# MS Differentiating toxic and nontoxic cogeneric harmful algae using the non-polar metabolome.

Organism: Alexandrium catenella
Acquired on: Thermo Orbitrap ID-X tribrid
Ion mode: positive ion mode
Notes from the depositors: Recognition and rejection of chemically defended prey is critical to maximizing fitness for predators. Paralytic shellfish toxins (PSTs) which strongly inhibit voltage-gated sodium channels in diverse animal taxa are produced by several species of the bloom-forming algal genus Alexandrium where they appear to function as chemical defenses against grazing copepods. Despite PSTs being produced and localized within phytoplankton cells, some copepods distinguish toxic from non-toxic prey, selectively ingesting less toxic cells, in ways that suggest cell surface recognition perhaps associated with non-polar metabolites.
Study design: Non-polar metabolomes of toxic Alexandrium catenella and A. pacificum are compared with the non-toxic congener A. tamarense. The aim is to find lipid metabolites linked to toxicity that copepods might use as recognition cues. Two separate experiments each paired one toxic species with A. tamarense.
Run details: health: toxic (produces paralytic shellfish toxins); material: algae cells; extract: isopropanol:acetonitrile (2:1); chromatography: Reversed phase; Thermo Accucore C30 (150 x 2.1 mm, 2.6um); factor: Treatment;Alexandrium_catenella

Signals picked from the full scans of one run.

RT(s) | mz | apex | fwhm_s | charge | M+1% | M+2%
440 | 1087.852 | 5.7e5 | 4 | - | - | -
440 | 934.786 | 5.4e6 | 7 | 1 | 63 | 23
440 | 926.723 | 1.4e6 | 5 | 1 | 64 | -
440 | 1937.459 | 8.4e5 | 3 | 1 | 99 | 107
440 | 1327.063 | 7.6e5 | 4 | 1 | 92 | 45
440 | 1318.380 | 6.6e5 | 3 | - | - | -
440 | 1888.446 | 6.3e5 | 5 | 1 | 81 | -
440 | 1034.839 | 5.8e5 | 3 | 1 | 65 | -
441 | 948.802 | 3.0e6 | 4 | 1 | 59 | -
441 | 970.786 | 2.5e6 | 4 | 1 | 57 | -
441 | 922.786 | 2.2e6 | 5 | 1 | 83 | 27
441 | 888.765 | 1.4e6 | 12 | - | - | -
441 | 1019.832 | 8.5e5 | 3 | - | - | -
441 | 955.749 | 7.8e5 | 3 | - | - | -
441 | 1790.353 | 7.8e5 | 2 | 1 | 148 | 76
441 | 896.679 | 7.0e5 | 4 | - | - | -
441 | 935.653 | 6.6e5 | 5 | 1 | 89 | -
441 | 890.781 | 6.4e5 | 3 | - | - | -
441 | 1018.828 | 6.4e5 | 4 | - | - | -
441 | 908.771 | 4.3e6 | 4 | 1 | 76 | 23
441 | 1785.397 | 3.0e6 | 3 | 1 | 148 | -
441 | 1761.396 | 1.6e6 | 4 | 1 | 127 | -
441 | 956.770 | 1.2e6 | 3 | - | - | -
441 | 1816.368 | 1.1e6 | 3 | 1 | 164 | 103
441 | 1764.408 | 8.8e5 | 2 | - | - | -
441 | 935.808 | 6.6e5 | 3 | - | - | -
441 | 801.680 | 6.3e5 | 5 | - | - | -
441 | 1767.357 | 6.2e5 | 4 | - | - | -
442 | 850.692 | 2.1e6 | 4 | 1 | 59 | -
442 | 1736.385 | 1.6e6 | 3 | - | - | -
442 | 750.661 | 1.1e6 | 3 | 1 | 46 | -
442 | 822.719 | 6.3e5 | 3 | - | - | -
443 | 1510.153 | 9.7e5 | 4 | 1 | 119 | -
443 | 1685.366 | 8.8e5 | 3 | 1 | 125 | 84
443 | 1806.484 | 7.7e5 | 3 | - | - | -
443 | 872.771 | 4.1e6 | 3 | 1 | 55 | 29
443 | 913.747 | 3.8e6 | 3 | - | - | -
443 | 978.870 | 3.4e6 | 3 | 1 | 55 | 28
443 | 934.807 | 2.0e6 | 4 | 1 | 53 | -
443 | 887.732 | 1.8e6 | 4 | - | - | -
443 | 992.885 | 1.6e6 | 3 | 1 | 61 | -
443 | 936.823 | 1.6e6 | 3 | 1 | 62 | -
443 | 953.857 | 1.4e6 | 3 | 1 | 17 | -
443 | 843.647 | 1.0e6 | 5 | 1 | 64 | -
443 | 800.677 | 9.5e5 | 6 | - | - | -
443 | 1544.115 | 6.4e5 | 3 | 1 | 71 | -
443 | 966.870 | 5.8e5 | 2 | 1 | 56 | -
443 | 1151.883 | 5.6e5 | 3 | - | - | -
444 | 793.632 | 1.9e6 | 3 | 1 | 69 | -
444 | 1186.901 | 1.5e6 | 3 | 1 | 100 | 36
444 | 952.854 | 1.2e6 | 4 | - | - | -
444 | 1136.864 | 9.6e5 | 2 | 1 | 76 | -
444 | 1447.158 | 8.9e5 | 3 | 1 | 117 | 64
444 | 1160.885 | 8.1e5 | 3 | 1 | 83 | -
444 | 992.770 | 5.5e6 | 3 | 1 | 69 | -
444 | 478.389 | 3.4e6 | 11 | - | - | -
444 | 978.755 | 3.3e6 | 3 | 1 | 66 | -
444 | 815.696 | 3.1e6 | 3 | 1 | 58 | 28
444 | 1036.833 | 1.3e6 | 9 | - | - | -
444 | 845.663 | 1.2e6 | 3 | 1 | 33 | -
444 | 868.739 | 9.7e5 | 3 | - | - | -
444 | 1050.849 | 8.7e5 | 9 | - | - | -
444 | 1644.124 | 7.6e5 | 3 | 1 | 111 | 73
444 | 1662.369 | 7.2e5 | 3 | 1 | 70 | -
444 | 958.844 | 6.1e5 | 3 | 1 | 40 | -
445 | 910.786 | 4.2e6 | 3 | 1 | 55 | 22
445 | 919.758 | 4.0e6 | 3 | - | - | -
445 | 924.802 | 2.1e6 | 3 | 1 | 58 | 27
445 | 957.795 | 1.5e6 | 8 | - | - | -
445 | 1769.370 | 8.9e5 | 4 | - | - | -
445 | 938.781 | 3.5e6 | 6 | - | - | -
445 | 1505.015 | 2.5e6 | 3 | 1 | 73 | 43
445 | 946.785 | 2.1e6 | 4 | 1 | 63 | -
446 | 1763.410 | 4.0e6 | 4 | 1 | 111 | 64
446 | 1308.019 | 1.4e6 | 4 | 1 | 58 | -
446 | 982.786 | 1.2e6 | 4 | - | - | -
446 | 1819.387 | 9.6e5 | 3 | - | - | -
446 | 889.769 | 9.4e5 | 12 | - | - | -
446 | 1870.407 | 8.8e5 | 5 | - | - | -
446 | 1787.411 | 4.9e6 | 4 | 1 | 115 | 94
446 | 946.697 | 4.9e6 | 7 | 1 | 41 | -
446 | 712.645 | 1.2e6 | 4 | 1 | 40 | -
446 | 1216.387 | 1.1e6 | 3 | - | - | -
446 | 1218.385 | 9.5e5 | 3 | - | - | -
447 | 1761.396 | 2.3e6 | 3 | 1 | 97 | -
447 | 1811.412 | 5.1e6 | 3 | 1 | 136 | -
447 | 1307.016 | 1.5e6 | 4 | - | - | -
447 | 595.472 | 1.1e6 | 4 | 1 | 57 | -
447 | 1890.464 | 9.0e5 | 3 | 1 | 65 | -
447 | 857.759 | 7.9e5 | 4 | - | - | -
447 | 1013.682 | 6.3e5 | 4 | - | - | -
448 | 928.739 | 5.1e6 | 4 | 1 | 68 | 16
448 | 902.724 | 3.8e6 | 4 | 1 | 64 | 17
448 | 996.801 | 2.8e6 | 6 | 1 | 86 | -
448 | 826.692 | 2.8e6 | 5 | 1 | 71 | -
448 | 852.708 | 2.3e6 | 9 | 1 | 57 | 22
448 | 956.791 | 1.9e6 | 9 | - | - | -
448 | 173.449 | 1.4e6 | 3 | - | - | -
448 | 1785.397 | 1.3e6 | 4 | 1 | 117 | -
448 | 1760.385 | 8.3e5 | 3 | - | - | -
